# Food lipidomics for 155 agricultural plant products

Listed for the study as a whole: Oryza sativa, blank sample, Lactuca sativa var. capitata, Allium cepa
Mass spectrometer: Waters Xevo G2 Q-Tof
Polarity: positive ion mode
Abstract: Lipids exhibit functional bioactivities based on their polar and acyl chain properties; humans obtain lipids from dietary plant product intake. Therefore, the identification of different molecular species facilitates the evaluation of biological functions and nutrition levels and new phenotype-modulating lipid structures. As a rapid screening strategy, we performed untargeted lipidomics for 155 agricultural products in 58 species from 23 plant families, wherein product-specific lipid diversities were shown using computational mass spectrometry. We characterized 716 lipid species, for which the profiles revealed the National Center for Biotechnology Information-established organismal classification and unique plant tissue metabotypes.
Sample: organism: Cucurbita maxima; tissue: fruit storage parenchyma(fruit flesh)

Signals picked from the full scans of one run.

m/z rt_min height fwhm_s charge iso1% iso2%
331.285 2.08 4.1e2 4 - - -
814.552 2.08 3.4e2 3 - - -
809.491 2.08 3.1e2 2 - - -
989.597 2.08 2.9e2 3 - - -
674.439 2.09 1.1e3 5 - - -
609.452 2.09 7.0e2 4 1 48 -
331.279 2.09 5.2e2 3 - - -
1002.597 2.09 4.9e2 6 - - -
1146.669 2.09 3.5e2 5 - - -
829.529 2.09 1.4e3 8 - - -
844.502 2.09 1.3e3 2 - - -
771.502 2.09 1.2e3 4 - - -
149.927 2.09 6.5e2 3 - - -
847.527 2.09 5.4e2 3 1 83 -
838.543 2.09 5.4e2 2 - - -
688.496 2.09 5.2e2 4 - - -
149.027 2.09 4.6e2 4 - - -
300.285 2.09 4.5e2 5 - - -
987.607 2.09 3.8e2 5 - - -
144.982 2.09 3.7e2 4 - - -
844.537 2.10 1.3e3 19 - - -
813.549 2.10 1.2e3 8 - - -
842.565 2.10 1.2e3 4 1 58 -
704.442 2.10 8.2e2 2 - - -
807.493 2.10 7.8e2 4 - - -
846.512 2.10 6.0e2 2 - - -
1005.570 2.10 3.4e2 3 - - -
541.337 2.10 3.2e2 1 - - -
988.625 2.10 1.1e3 4 - - -
827.520 2.10 9.5e2 8 - - -
773.521 2.10 5.8e2 5 - - -
170.130 2.10 3.8e2 2 - - -
619.424 2.10 3.5e2 11 - - -
986.596 2.11 7.6e2 2 - - -
627.467 2.11 3.6e2 5 - - -
359.368 2.11 3.0e2 3 - - -
358.369 2.12 1.3e3 5 - - -
843.540 2.12 9.2e2 3 - - -
829.485 2.12 7.9e2 3 - - -
610.270 2.12 4.1e2 4 - - -
1011.593 2.12 3.8e2 14 - - -
704.451 2.13 1.4e3 3 1 39 -
840.546 2.13 7.7e2 7 - - -
845.508 2.13 5.9e2 3 - - -
986.567 2.13 5.3e2 4 - - -
179.068 2.13 5.0e2 4 - - -
742.466 2.13 4.2e2 5 - - -
878.544 2.13 4.1e2 4 - - -
860.563 2.13 3.8e2 4 - - -
993.570 2.13 2.9e2 4 - - -
625.444 2.14 5.8e2 3 - - -
352.320 2.14 5.2e2 4 - - -
625.272 2.14 4.6e2 3 - - -
980.594 2.14 4.1e2 5 - - -
600.420 2.14 3.1e2 6 - - -
184.074 2.15 1.4e3 4 - - -
588.361 2.15 1.3e3 6 - - -
170.127 2.15 3.3e2 4 - - -
1003.601 2.15 3.2e2 6 - - -
588.369 2.16 1.3e3 5 - - -
693.454 2.16 5.5e2 5 - - -
790.519 2.16 3.6e2 3 - - -
393.280 2.16 3.4e2 4 - - -
980.622 2.16 3.1e2 6 - - -
991.560 2.17 5.8e2 7 - - -
604.343 2.17 5.8e2 4 - - -
617.421 2.17 3.6e2 5 - - -
664.459 2.17 3.2e2 4 - - -
1014.617 2.17 3.1e2 4 - - -
1131.766 2.18 6.0e2 4 - - -
868.547 2.18 4.6e2 3 1 71 -
702.480 2.18 3.5e2 6 - - -
357.298 2.19 1.6e3 6 - - -
820.525 2.19 4.3e2 6 - - -
843.578 2.19 4.3e2 3 - - -
847.557 2.20 5.9e2 7 - - -
179.072 2.20 5.7e2 7 - - -
987.613 2.20 5.2e2 3 - - -
537.380 2.20 3.0e2 3 - - -
692.452 2.21 1.4e3 8 - - -
541.337 2.21 1.0e3 4 - - -
840.531 2.21 8.5e2 3 - - -
787.504 2.21 5.6e2 8 - - -
832.544 2.21 5.9e2 3 - - -
846.475 2.21 4.7e2 4 - - -
688.482 2.21 4.2e2 8 - - -
739.474 2.21 3.8e2 2 - - -
171.146 2.21 3.6e2 7 - - -
804.539 2.22 9.0e2 3 - - -
988.605 2.22 6.2e2 5 - - -
1007.648 2.22 5.7e2 3 1 91 -
693.438 2.22 5.4e2 4 1 58 -
838.533 2.22 4.7e2 4 - - -
1004.611 2.23 9.9e2 7 - - -
985.577 2.23 8.2e2 4 - - -
802.515 2.23 8.1e2 9 - - -
776.524 2.23 3.0e2 6 - - -
826.532 2.24 1.3e3 12 - - -
984.597 2.24 9.4e2 4 - - -
832.582 2.24 5.8e2 4 - - -
1007.616 2.24 4.5e2 2 - - -
651.456 2.24 4.5e2 6 - - -
599.399 2.24 3.6e2 7 - - -
1023.614 2.24 3.0e2 4 - - -
989.542 2.24 2.9e2 5 - - -
496.344 2.24 2.8e2 4 - - -
263.236 2.26 1.4e3 6 - - -
826.515 2.26 1.3e3 10 - - -
300.289 2.26 8.3e2 7 - - -
1012.604 2.26 3.5e2 6 - - -
650.435 2.27 1.5e3 7 - - -
332.279 2.27 9.4e2 4 - - -
840.547 2.27 8.5e2 4 1 65 -
809.495 2.27 6.4e2 5 - - -
146.978 2.27 4.5e2 3 - - -
346.294 2.27 4.2e2 4 - - -
989.608 2.27 3.5e2 6 - - -
1006.637 2.29 8.6e2 7 - - -
843.569 2.29 6.8e2 6 - - -
1022.626 2.29 6.4e2 7 - - -
337.274 2.29 4.6e2 5 - - -
995.580 2.29 4.2e2 7 - - -
171.138 2.29 2.9e2 8 - - -
806.534 2.30 1.3e3 6 - - -
824.544 2.30 1.3e3 3 - - -
812.520 2.30 1.0e3 7 - - -
809.529 2.30 7.3e2 5 - - -
170.130 2.30 5.6e2 6 - - -
852.525 2.30 5.5e2 6 - - -
859.565 2.30 5.5e2 8 - - -
627.480 2.30 5.3e2 3 - - -
791.511 2.30 4.8e2 7 - - -
845.496 2.30 4.4e2 10 - - -
651.425 2.30 3.1e2 6 - - -
846.540 2.31 9.2e2 8 - - -
689.480 2.31 7.5e2 5 - - -
612.472 2.31 5.6e2 7 - - -
613.479 2.31 4.9e2 6 - - -
789.489 2.31 4.2e2 5 - - -
867.563 2.31 3.8e2 5 - - -
1009.546 2.31 3.2e2 6 - - -
689.427 2.31 3.2e2 3 - - -
829.491 2.32 8.3e2 5 - - -
845.592 2.32 6.7e2 3 - - -
820.529 2.32 5.8e2 5 - - -
677.462 2.32 4.7e2 3 - - -
629.486 2.32 4.3e2 7 - - -
863.517 2.32 4.1e2 5 - - -
188.954 2.32 3.5e2 4 - - -
823.562 2.32 3.1e2 6 - - -
1163.684 2.33 6.7e2 3 3 123 -
846.574 2.33 5.7e2 9 - - -
845.570 2.33 5.3e2 7 - - -
848.510 2.33 4.0e2 3 - - -
818.554 2.33 3.9e2 3 - - -
391.285 2.33 3.6e2 6 - - -
984.559 2.33 3.0e2 5 - - -
611.476 2.33 1.1e3 7 - - -
1163.334 2.33 8.8e2 3 1 31 -
815.566 2.33 8.0e2 5 - - -
1004.623 2.33 6.1e2 5 1 58 -
991.574 2.33 6.0e2 3 1 62 91
807.558 2.33 4.4e2 5 - - -
854.551 2.33 3.9e2 4 - - -
690.521 2.33 3.4e2 3 - - -
850.538 2.33 2.9e2 5 - - -
990.640 2.35 5.5e2 7 - - -
794.532 2.35 3.5e2 3 - - -
829.542 2.35 1.2e3 3 - - -
844.583 2.35 8.0e2 6 - - -
845.474 2.35 4.3e2 3 - - -
256.261 2.36 1.5e3 3 - - -
814.568 2.36 1.3e3 8 - - -
824.544 2.36 1.2e3 5 - - -
688.458 2.36 7.7e2 2 - - -
628.475 2.36 5.4e2 4 - - -
859.528 2.36 4.8e2 3 - - -
1150.670 2.36 4.4e2 5 - - -
171.150 2.36 3.9e2 4 - - -
744.502 2.36 3.8e2 4 - - -
149.931 2.36 8.7e2 2 - - -
864.526 2.36 4.2e2 2 - - -
1008.641 2.36 3.8e2 3 - - -
792.526 2.36 3.6e2 13 - - -
811.524 2.37 1.1e3 11 - - -
808.517 2.37 9.8e2 2 - - -
449.300 2.37 8.2e2 3 - - -
599.408 2.37 4.6e2 3 - - -
271.269 2.37 3.0e2 2 - - -
676.454 2.37 1.5e3 8 - - -
568.396 2.37 7.9e2 6 - - -
594.268 2.37 6.0e2 1 - - -
679.470 2.37 4.8e2 3 - - -
678.437 2.37 3.4e2 2 - - -
581.420 2.37 3.0e2 2 - - -
285.215 2.37 3.0e2 3 - - -
721.444 2.37 3.0e2 2 - - -
190.959 2.37 8.5e2 14 - - -
788.541 2.37 6.1e2 5 - - -
916.559 2.37 5.8e2 2 1 88 -
